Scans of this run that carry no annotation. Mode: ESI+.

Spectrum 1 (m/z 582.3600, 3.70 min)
(89.0599 999) / (133.0871 474) / (177.1134 395) / (243.1443 303) / (87.0422 264) / (155.0962 221) / (580.3454 179) / (221.1338 169) / (287.6889 121) / (246.9234 113) / (134.0886 105) / (241.1329 97) / (107.0726 95) / (131.0433 92) / (421.4996 92) / (124.0799 90) / (222.1448 90) / (577.2844 90)

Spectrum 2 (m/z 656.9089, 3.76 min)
(133.0839 999) / (89.0595 818) / (655.3574 701) / (177.1117 596) / (221.1408 342) / (232.1305 310) / (243.1512 182) / (155.0953 146) / (166.0885 146) / (254.1382 139) / (265.1628 137) / (648.8914 129) / (653.3868 120) / (178.1151 112) / (318.2094 110) / (656.9130 108) / (91.0667 106) / (199.1238 103)

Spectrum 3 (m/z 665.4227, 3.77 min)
(665.4151 999) / (133.0855 662) / (177.1102 407) / (89.0612 377) / (657.4091 339) / (656.9053 321) / (659.3857 289) / (124.0795 211) / (659.9081 136) / (298.1642 132) / (210.1141 124) / (265.1519 114) / (657.9235 108) / (320.1849 106) / (663.8482 98) / (134.0855 80) / (175.0825 78) / (221.1375 78)

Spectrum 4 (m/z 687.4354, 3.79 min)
(687.4333 999) / (89.0596 851) / (133.0854 822) / (679.4209 511) / (678.9263 447) / (177.1125 290) / (87.0427 235) / (502.8079 200) / (317.7043 160) / (80.0557 145) / (685.3773 142) / (395.2306 131) / (149.0166 128) / (681.3901 128) / (131.0679 119) / (458.6724 119) / (681.8923 119) / (455.7531 116)

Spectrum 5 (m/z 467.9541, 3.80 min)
(133.0855 999) / (89.0595 870) / (215.1281 554) / (166.0907 367) / (144.0768 334) / (221.1394 330) / (177.1131 310) / (155.0984 237) / (146.0932 159) / (243.1526 150) / (188.1012 141) / (80.0552 140) / (124.0806 120) / (453.2705 118) / (298.1658 114) / (102.0676 111) / (134.0922 105) / (216.1424 91)

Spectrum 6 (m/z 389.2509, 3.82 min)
(389.2510 999) / (387.2350 115) / (339.7417 30) / (338.9945 28) / (341.1415 24) / (233.0694 23) / (288.0003 23) / (267.1610 21) / (281.1204 19) / (343.2325 19) / (371.1867 19) / (99.9869 19) / (187.0559 19) / (209.1571 18) / (247.9310 17) / (323.2581 17) / (387.1179 17) / (153.0897 16)

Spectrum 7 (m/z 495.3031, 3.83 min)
(89.0602 999) / (133.0852 721) / (177.1122 385) / (166.0865 320) / (188.1005 252) / (210.1138 210) / (339.1756 197) / (254.1427 191) / (87.0393 186) / (221.1410 173) / (199.1231 160) / (155.1003 155) / (300.1932 155) / (90.0638 139) / (146.0977 131) / (243.1394 131) / (221.7864 126) / (199.0963 118)

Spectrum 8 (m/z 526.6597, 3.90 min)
(133.0853 999) / (89.0596 917) / (177.1121 634) / (155.0986 424) / (166.0894 294) / (102.0661 241) / (146.0937 237) / (210.1147 235) / (215.1257 232) / (221.1377 229) / (188.1057 205) / (232.1311 205) / (265.1634 202) / (144.0785 192) / (168.1079 189) / (254.1411 183) / (87.0454 177) / (178.1142 148)

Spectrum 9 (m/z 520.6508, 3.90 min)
(133.0843 999) / (89.0598 940) / (177.1126 569) / (102.0674 396) / (155.0983 351) / (221.1381 348) / (199.1251 248) / (265.1679 224) / (124.0806 189) / (232.1305 187) / (166.0906 184) / (146.0934 165) / (144.0792 151) / (80.0528 117) / (131.0698 117) / (168.1069 115) / (243.1549 112) / (87.0427 101)

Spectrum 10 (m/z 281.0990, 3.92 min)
(281.0987 999) / (221.0768 178) / (149.0221 89) / (183.0679 77) / (158.0514 75) / (148.0232 69) / (97.0681 61) / (74.9312 57) / (251.8587 49) / (195.0579 47) / (209.1366 45) / (119.0740 43) / (151.0941 41) / (131.0838 37) / (278.7354 37) / (264.1532 36) / (224.0101 32)

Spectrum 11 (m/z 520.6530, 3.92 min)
(133.0852 999) / (89.0597 813) / (102.0691 692) / (199.1226 490) / (124.0810 481) / (155.0980 331) / (221.1421 304) / (177.1097 205) / (243.1524 199) / (287.1694 190) / (80.0542 156) / (383.2581 123) / (153.0849 120) / (151.0654 114) / (497.9903 108) / (168.1040 99) / (217.1052 99) / (101.0495 96)

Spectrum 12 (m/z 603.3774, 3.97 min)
(215.1274 999) / (603.3780 283) / (567.3406 161) / (89.0583 159) / (585.3394 118) / (216.1287 111) / (259.1532 101) / (303.1793 82) / (133.0819 81) / (347.2027 63) / (304.1888 59) / (568.3410 48) / (586.3397 43) / (265.1652 42) / (125.0969 38) / (419.2305 33) / (219.1308 32) / (301.1637 31)

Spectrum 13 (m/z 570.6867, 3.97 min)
(89.0594 999) / (133.0858 750) / (177.1116 698) / (144.0776 335) / (166.0895 307) / (221.1430 304) / (124.0825 220) / (254.1454 217) / (80.0554 203) / (232.1264 195) / (215.1225 179) / (168.1082 171) / (221.1234 166) / (243.1463 162) / (199.1273 157) / (175.0949 154) / (265.1767 152) / (564.6623 147)

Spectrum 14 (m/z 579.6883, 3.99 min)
(133.0852 999) / (89.0598 791) / (124.0802 401) / (221.1423 347) / (177.1119 341) / (146.0930 333) / (155.1001 285) / (577.3173 248) / (102.0668 245) / (243.1458 242) / (265.1599 225) / (80.0540 219) / (90.0627 179) / (111.0723 174) / (199.1240 171) / (168.1089 154) / (235.1227 134) / (134.0872 131)

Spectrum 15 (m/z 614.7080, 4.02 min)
(89.0595 999) / (133.0845 644) / (177.1097 638) / (283.1649 273) / (199.1275 219) / (309.1948 197) / (221.1354 193) / (254.1454 178) / (441.2842 165) / (612.7072 165) / (113.0580 162) / (339.7075 149) / (257.8160 146) / (287.1680 146) / (243.1475 140) / (252.1585 140) / (177.0489 133) / (557.1823 130)

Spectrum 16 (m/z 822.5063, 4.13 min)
(822.5103 999) / (215.1268 971) / (133.0853 350) / (89.0584 309) / (724.4813 253) / (259.1485 229) / (795.6924 163) / (125.0951 160) / (325.0407 153) / (733.2845 153) / (189.1150 142) / (216.1304 135) / (241.1449 128) / (197.1508 125) / (145.1052 121) / (705.4233 121) / (206.1120 114) / (627.1503 114)

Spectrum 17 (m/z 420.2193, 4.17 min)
(283.1523 999) / (284.1558 314) / (343.1832 248) / (145.1022 225) / (223.1333 198) / (163.1147 176) / (121.1085 129) / (344.1752 127) / (121.0642 116) / (212.1372 98) / (351.9176 82) / (405.2118 76) / (328.0041 74) / (327.1714 71) / (164.1156 65) / (402.2815 65) / (182.0593 60) / (79.0533 58)

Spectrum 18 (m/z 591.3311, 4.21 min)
(591.3264 999) / (133.0851 288) / (199.1306 240) / (89.0600 212) / (177.1109 192) / (466.2345 160) / (243.1504 142) / (146.0942 112) / (155.0970 110) / (124.0835 100) / (113.0595 96) / (164.1032 94) / (589.2935 89) / (252.1627 80) / (584.0986 78) / (254.1444 75) / (221.1334 71) / (311.2093 71)

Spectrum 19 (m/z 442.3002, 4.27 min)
(143.1068 999) / (425.2779 213) / (442.3006 135) / (144.1091 122) / (133.0852 75) / (117.0909 57) / (426.2734 57) / (89.0582 43) / (221.1353 40) / (440.2372 40) / (173.1208 38) / (389.3022 36) / (369.2443 35) / (162.1309 32) / (353.2130 32) / (180.1020 30) / (191.0901 30)

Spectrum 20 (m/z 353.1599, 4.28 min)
(353.1561 999) / (293.1346 192) / (85.1012 134) / (276.9840 108) / (263.1566 102) / (143.1055 99) / (200.1372 96) / (212.0206 93) / (248.2905 93) / (247.9283 90) / (283.1205 84) / (175.1152 76) / (312.8548 76) / (351.2048 76) / (128.9561 73) / (133.0978 73) / (151.0718 73) / (210.9015 73)

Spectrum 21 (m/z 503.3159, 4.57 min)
(503.3189 999) / (305.2663 150) / (159.1138 124) / (383.0889 91) / (365.2032 89) / (233.1299 86) / (252.2073 86) / (476.0870 86) / (369.2025 83) / (147.0832 81) / (202.1298 81) / (245.1815 81) / (483.0510 81) / (162.9885 78) / (483.4061 78) / (189.1253 75) / (243.1703 75) / (277.0063 75)

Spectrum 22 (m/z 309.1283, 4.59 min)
(309.1297 999) / (135.1116 80) / (296.9337 80) / (167.1122 77) / (123.0854 63) / (269.0903 58) / (171.0100 52) / (249.1076 44) / (291.2130 44)

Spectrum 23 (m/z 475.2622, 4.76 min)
(473.2727 999) / (473.3187 391) / (429.2749 365) / (201.1249 356) / (369.0012 348) / (124.0814 304) / (215.1434 304) / (265.1989 269) / (340.1942 269) / (396.6673 269) / (119.0857 261) / (413.1684 261) / (441.3014 261) / (422.8570 252) / (473.1747 252) / (417.0959 243) / (421.3379 243) / (456.2795 243)

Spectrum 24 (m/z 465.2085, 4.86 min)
(465.2144 999) / (405.1787 166) / (407.2065 146) / (101.0557 129) / (145.0987 122) / (251.0550 118) / (91.0538 105) / (416.9305 94) / (406.1959 92) / (117.0960 87) / (147.1161 87) / (129.0712 85) / (439.9920 79) / (265.1714 72) / (328.0768 72) / (382.3074 70) / (208.1416 63) / (279.1421 63)

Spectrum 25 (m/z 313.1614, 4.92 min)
(313.1635 999) / (152.0505 101) / (293.1677 99) / (153.1330 89) / (143.0306 84) / (147.1188 79) / (211.1389 77) / (284.2016 77) / (95.0858 72) / (311.2231 72) / (183.0800 69) / (93.0692 67) / (275.2016 67) / (311.1764 59) / (192.1166 57) / (209.1100 57) / (169.1290 54) / (257.0579 54)

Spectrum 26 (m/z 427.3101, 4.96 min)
(171.1376 999) / (409.2787 130) / (172.1411 117) / (410.2804 42)

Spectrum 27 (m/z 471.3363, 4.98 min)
(171.1375 999) / (453.3050 164) / (172.1411 108) / (454.3090 71) / (133.0858 52) / (471.3341 37) / (469.2047 36) / (89.0605 31)

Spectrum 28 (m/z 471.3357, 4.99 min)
(171.1379 999) / (453.3060 189) / (172.1413 128) / (454.3094 45) / (133.0853 33) / (471.3344 33) / (89.0594 30)

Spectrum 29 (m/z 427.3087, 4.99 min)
(171.1377 999) / (409.2798 171) / (172.1412 91) / (410.2776 36) / (427.3055 33)

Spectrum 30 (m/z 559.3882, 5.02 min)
(171.1376 999) / (541.3577 181) / (559.3874 140) / (172.1413 116) / (89.0591 60) / (542.3622 58) / (133.0851 58)

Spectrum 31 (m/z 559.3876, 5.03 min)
(171.1377 999) / (541.3592 301) / (559.3881 174) / (172.1411 101) / (542.3620 85) / (133.0851 53) / (177.1112 37) / (89.0596 36)

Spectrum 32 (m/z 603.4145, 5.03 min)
(171.1379 999) / (603.4167 163) / (585.3854 151) / (172.1416 116) / (133.0855 65) / (89.0598 62) / (586.3889 51)

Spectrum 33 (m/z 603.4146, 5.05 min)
(171.1378 999) / (603.4141 255) / (585.3844 216) / (172.1415 99) / (586.3885 74) / (133.0857 62) / (89.0592 34)

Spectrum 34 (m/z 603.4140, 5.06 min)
(171.1377 999) / (603.4133 154) / (585.3840 140) / (172.1404 107) / (133.0855 66) / (89.0597 55)

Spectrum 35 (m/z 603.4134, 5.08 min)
(171.1378 999) / (603.4148 200) / (585.3860 152) / (172.1404 104) / (89.0595 57) / (586.3862 52) / (133.0843 51)

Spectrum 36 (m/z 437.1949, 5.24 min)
(437.1930 999) / (423.1625 127) / (412.1227 123) / (369.0699 105) / (425.1885 91) / (392.1501 86) / (242.1906 77) / (279.0003 77) / (159.0822 73) / (405.1600 73) / (133.0963 71) / (361.2202 71) / (84.0535 68) / (143.0646 68) / (408.1296 68) / (296.7299 64) / (367.1423 64) / (413.1216 64)

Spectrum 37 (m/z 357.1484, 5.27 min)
(357.1463 999) / (225.0947 103) / (313.1791 79) / (237.1787 76) / (315.8388 74) / (315.1828 71) / (222.1926 66) / (247.1015 66) / (89.0405 63) / (106.0718 63) / (235.1807 63) / (303.1632 63) / (92.0576 60) / (135.1119 55) / (155.0856 47) / (263.2290 45) / (310.9000 45) / (119.0713 42)

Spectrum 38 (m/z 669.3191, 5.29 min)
(357.1483 999) / (358.1523 212) / (571.3511 130) / (322.1503 103) / (489.3251 103) / (343.1184 89) / (353.1822 89) / (357.1031 71) / (547.3493 71) / (321.1478 69) / (364.9808 68) / (171.1353 64) / (357.1941 62) / (609.0400 61) / (667.3173 61) / (89.0599 59) / (374.2777 59) / (221.1403 57)

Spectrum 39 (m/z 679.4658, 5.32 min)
(679.4583 999) / (209.0979 65) / (335.1611 60) / (357.1463 55) / (420.7239 53) / (496.2560 44) / (579.2963 36) / (343.1289 34) / (479.7513 32) / (197.0545 30) / (268.1593 30) / (297.1282 29) / (330.2089 29) / (387.2019 29) / (672.3325 29) / (87.0422 28) / (599.2815 27) / (131.0820 26)

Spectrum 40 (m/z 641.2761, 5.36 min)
(641.2817 999) / (639.2970 687) / (199.1499 255) / (579.2817 249) / (521.2351 213) / (582.2519 205) / (581.2510 171) / (580.2872 117) / (143.0838 102) / (519.2593 99) / (185.1541 79) / (522.2385 78) / (219.1273 76) / (357.1455 70) / (527.4902 69) / (331.1851 67) / (259.1626 66) / (269.2148 66)

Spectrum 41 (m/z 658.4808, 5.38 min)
(117.0901 999) / (175.1319 709) / (269.2112 324) / (595.3058 216) / (655.3268 210) / (335.1620 173) / (233.1749 170) / (185.1480 166) / (349.1776 166) / (221.1396 160) / (656.3360 148) / (253.2136 139) / (254.1475 136) / (477.2369 126) / (535.2687 126) / (291.2157 120) / (301.1852 114) / (260.1954 111)

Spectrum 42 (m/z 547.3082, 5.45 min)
(547.3077 999) / (171.1300 122) / (545.3295 53) / (231.2108 50) / (459.2803 49) / (412.2604 48) / (540.3115 42) / (233.1969 40) / (346.9503 40) / (387.1465 40) / (109.1033 39) / (125.0928 39) / (172.1204 38) / (199.1308 38) / (538.3532 37) / (83.0518 36) / (173.0988 36) / (162.1354 34)

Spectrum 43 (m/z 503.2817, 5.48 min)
(503.2817 999) / (427.2323 52) / (149.0996 38) / (458.1662 38) / (131.0845 30) / (385.2471 27) / (457.2743 27) / (500.2416 25) / (435.1893 24) / (483.3290 24) / (501.3049 23) / (91.0538 22) / (118.9007 22) / (229.1656 22) / (436.1576 22) / (119.0474 22) / (172.1440 22) / (214.0268 21)

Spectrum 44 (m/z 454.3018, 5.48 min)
(171.1379 999) / (454.2990 204) / (172.1401 170) / (405.1644 61) / (277.0059 56) / (240.9797 53) / (187.1124 43) / (217.1876 37) / (360.9672 35) / (423.1415 34) / (221.1381 32) / (277.1779 32) / (423.1860 32) / (123.0191 31)

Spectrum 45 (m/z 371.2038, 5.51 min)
(371.2028 999) / (337.2533 69) / (355.2629 40) / (369.1646 37) / (328.2084 28) / (227.0614 27) / (205.0229 24) / (189.1675 22) / (215.1776 22) / (125.0934 21) / (200.0670 21) / (329.9538 21) / (362.6845 21) / (221.1308 21) / (202.1691 18) / (225.1617 18) / (231.1656 18) / (177.1309 18)

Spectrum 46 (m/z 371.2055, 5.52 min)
(371.2046 999) / (346.2127 59) / (129.0579 52) / (309.9574 45) / (268.2645 44) / (81.0694 31) / (328.2104 31) / (97.1012 26) / (171.1404 24) / (294.2440 24) / (347.1898 24) / (185.1341 24) / (271.0923 24) / (79.0539 23) / (179.1430 22) / (345.2069 22) / (95.0865 21) / (187.0349 21)

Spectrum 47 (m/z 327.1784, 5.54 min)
(327.1810 999) / (149.1335 209) / (171.0138 104) / (231.2171 104) / (238.2535 99) / (124.1193 85) / (83.0513 82) / (91.0554 82) / (159.0084 82) / (217.1615 82) / (81.0668 77) / (292.2200 77) / (325.2610 77) / (116.9867 74) / (109.1046 69) / (207.1733 66) / (77.0058 63) / (172.0103 63)

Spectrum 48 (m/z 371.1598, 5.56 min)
(371.1624 999) / (247.9422 77) / (95.0833 63) / (181.1163 63) / (351.2833 63) / (349.2235 60) / (81.0703 52) / (165.0508 52) / (202.1082 50) / (250.1889 42) / (328.1976 38) / (253.1414 35) / (347.8636 35)

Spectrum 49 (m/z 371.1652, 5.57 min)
(371.1608 999) / (295.7660 157) / (258.9924 108) / (247.9426 105) / (119.0897 98) / (105.0710 95) / (130.0570 95) / (346.2165 92) / (329.2136 88) / (352.2295 88) / (98.9733 85) / (177.1636 85) / (205.1559 85) / (242.0933 85) / (143.0502 79) / (351.1526 72) / (225.1740 69) / (336.3461 69)

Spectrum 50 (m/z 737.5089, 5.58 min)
(737.5018 999) / (401.1625 106) / (417.2332 106) / (215.1308 96) / (735.4208 75) / (89.0591 72) / (619.2601 72) / (713.3427 69) / (657.3223 66) / (735.3708 66) / (531.1722 61) / (385.1076 60) / (177.1261 58) / (651.2956 58) / (717.3262 58) / (735.4906 58) / (547.3087 57) / (169.0970 55)

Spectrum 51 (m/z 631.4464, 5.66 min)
(199.1689 999) / (631.4456 197) / (613.4156 136) / (200.1721 127) / (133.0855 60) / (614.4211 51) / (89.0584 40)

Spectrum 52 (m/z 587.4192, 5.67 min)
(199.1692 999) / (569.3895 224) / (587.4188 201) / (200.1722 122) / (570.3919 79) / (133.0849 61) / (89.0594 51)

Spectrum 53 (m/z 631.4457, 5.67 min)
(199.1691 999) / (631.4451 175) / (613.4160 124) / (200.1726 115) / (133.0852 63) / (89.0598 58) / (614.4205 46)

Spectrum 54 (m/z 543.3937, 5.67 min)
(199.1691 999) / (525.3632 191) / (200.1722 126) / (543.3929 95) / (526.3666 54) / (133.0859 39) / (89.0593 37)

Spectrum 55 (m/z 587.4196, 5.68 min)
(199.1690 999) / (569.3892 254) / (587.4182 209) / (200.1720 140) / (570.3926 83) / (133.0856 51) / (89.0595 50)

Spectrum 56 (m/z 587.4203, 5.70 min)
(199.1693 999) / (569.3891 234) / (587.4205 203) / (200.1730 136) / (570.3921 72) / (133.0857 64) / (89.0604 56)

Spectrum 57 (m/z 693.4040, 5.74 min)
(693.4022 999) / (371.1638 292) / (349.1830 149) / (199.1686 107) / (635.3997 68) / (691.3899 65) / (87.0438 63) / (133.0831 61) / (350.1891 58) / (691.4531 52) / (227.2012 51) / (300.6968 42) / (363.1928 40) / (691.3470 39) / (690.4510 34) / (494.9254 31) / (365.2036 31) / (372.1742 29)

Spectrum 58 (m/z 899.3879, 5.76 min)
(899.3940 999) / (897.4047 419) / (839.3690 255) / (896.4263 162) / (117.0718 123) / (398.2422 117) / (353.2197 114) / (277.1975 104) / (659.3636 101) / (311.2326 99) / (539.2606 97) / (438.2279 95) / (229.1925 91) / (133.0895 88) / (726.1842 86) / (222.1401 82) / (840.3821 82) / (622.0383 80)

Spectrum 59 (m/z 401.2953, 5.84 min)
(399.2676 999) / (299.1638 705) / (358.2420 558) / (123.1190 470) / (202.0954 470) / (375.1740 470) / (117.0634 455) / (135.1316 441) / (274.1713 426) / (269.1183 397) / (212.9208 382) / (169.0565 352) / (129.0508 338) / (295.1438 338) / (366.9983 338) / (115.9464 323) / (311.2704 323) / (363.1920 308)

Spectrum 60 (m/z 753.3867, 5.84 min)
(693.3497 999) / (751.3738 981) / (695.3216 711) / (455.2369 704) / (253.1945 536) / (673.3616 488) / (635.3102 464) / (155.0825 434) / (313.2229 427) / (515.2621 427) / (694.3463 415) / (696.3211 415) / (133.1023 409) / (393.2372 373) / (373.2309 361) / (634.3389 361) / (613.3218 355) / (675.3498 355)

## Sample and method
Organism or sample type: Homo sapiens
Acquired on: maXis impact HD
Material: stool (fecal swab)
Method: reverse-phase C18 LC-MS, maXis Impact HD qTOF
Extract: 90% ethanol-water
Study: American Gut Phase 1 - Metabolomics
MassIVE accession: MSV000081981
